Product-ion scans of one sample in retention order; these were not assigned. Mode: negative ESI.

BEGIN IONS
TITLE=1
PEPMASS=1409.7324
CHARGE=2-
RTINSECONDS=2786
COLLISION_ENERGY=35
787.409 14
1145.628 15
1242.668 93
1243.645 25
1337.033 14
1345.454 100
1388.841 65
1430.677 18
1558.773 66
1559.817 27
END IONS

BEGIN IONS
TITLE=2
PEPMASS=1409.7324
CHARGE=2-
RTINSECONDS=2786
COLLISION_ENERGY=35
1242.630 82
1243.655 56
1337.045 21
1345.626 100
1346.361 21
1388.973 45
1392.373 22
1430.788 21
1558.796 51
1559.747 41
END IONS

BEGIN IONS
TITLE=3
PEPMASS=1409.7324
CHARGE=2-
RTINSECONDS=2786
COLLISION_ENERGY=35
787.509 14
1145.710 21
1242.604 100
1336.367 23
1345.213 70
1388.317 13
1388.922 27
1392.215 24
1429.689 15
1558.751 71
END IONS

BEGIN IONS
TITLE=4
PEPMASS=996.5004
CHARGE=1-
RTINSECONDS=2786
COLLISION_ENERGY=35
349.298 21
350.373 12
369.255 26
370.308 16
626.485 20
822.466 34
865.433 19
866.480 100
867.426 25
979.482 42
END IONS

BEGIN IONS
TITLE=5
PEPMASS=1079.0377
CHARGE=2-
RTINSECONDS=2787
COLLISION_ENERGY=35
1057.439 100
1058.167 4
1824.815 1
END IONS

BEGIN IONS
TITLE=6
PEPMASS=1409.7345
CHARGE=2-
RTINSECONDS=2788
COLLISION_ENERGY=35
1145.605 23
1242.701 92
1243.769 20
1336.549 20
1345.452 100
1388.693 38
1389.451 20
1558.753 62
1559.767 25
1991.983 54
END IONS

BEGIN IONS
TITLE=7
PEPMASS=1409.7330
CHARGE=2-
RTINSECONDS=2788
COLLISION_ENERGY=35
1242.686 99
1243.664 72
1336.985 45
1345.401 32
1346.038 100
1389.052 55
1389.797 28
1392.521 31
1558.777 46
1559.755 61
END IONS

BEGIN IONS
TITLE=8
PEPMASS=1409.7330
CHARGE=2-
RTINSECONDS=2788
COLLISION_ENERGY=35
787.511 17
1145.683 23
1242.603 100
1336.523 21
1345.181 71
1388.680 55
1392.190 22
1430.650 14
1558.724 77
1576.745 14
END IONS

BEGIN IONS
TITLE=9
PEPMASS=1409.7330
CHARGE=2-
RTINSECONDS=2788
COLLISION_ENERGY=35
1242.695 62
1243.651 62
1244.644 17
1337.448 21
1345.898 100
1389.062 39
1389.841 28
1558.819 37
1559.714 57
1560.782 18
END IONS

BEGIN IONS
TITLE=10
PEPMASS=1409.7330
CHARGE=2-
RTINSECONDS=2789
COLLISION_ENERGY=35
1242.687 50
1243.679 77
1244.651 46
1337.556 41
1346.242 100
1346.845 52
1389.753 48
1390.490 39
1559.755 56
1560.755 55
END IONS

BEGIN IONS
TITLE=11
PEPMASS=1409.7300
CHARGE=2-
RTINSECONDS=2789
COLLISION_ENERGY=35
787.553 14
1145.617 24
1242.647 100
1336.374 27
1345.200 76
1370.687 14
1388.649 57
1392.008 18
1430.730 16
1558.796 78
END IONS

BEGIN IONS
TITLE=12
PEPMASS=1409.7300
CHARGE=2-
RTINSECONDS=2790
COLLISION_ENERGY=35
1242.646 58
1243.668 64
1337.100 26
1345.982 100
1388.820 21
1389.750 33
1392.933 29
1558.719 30
1559.703 49
1560.791 22
END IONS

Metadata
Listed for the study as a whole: food metagenome, blank sample
MS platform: LTQ-FT (Thermo Fisher Scientific)
Run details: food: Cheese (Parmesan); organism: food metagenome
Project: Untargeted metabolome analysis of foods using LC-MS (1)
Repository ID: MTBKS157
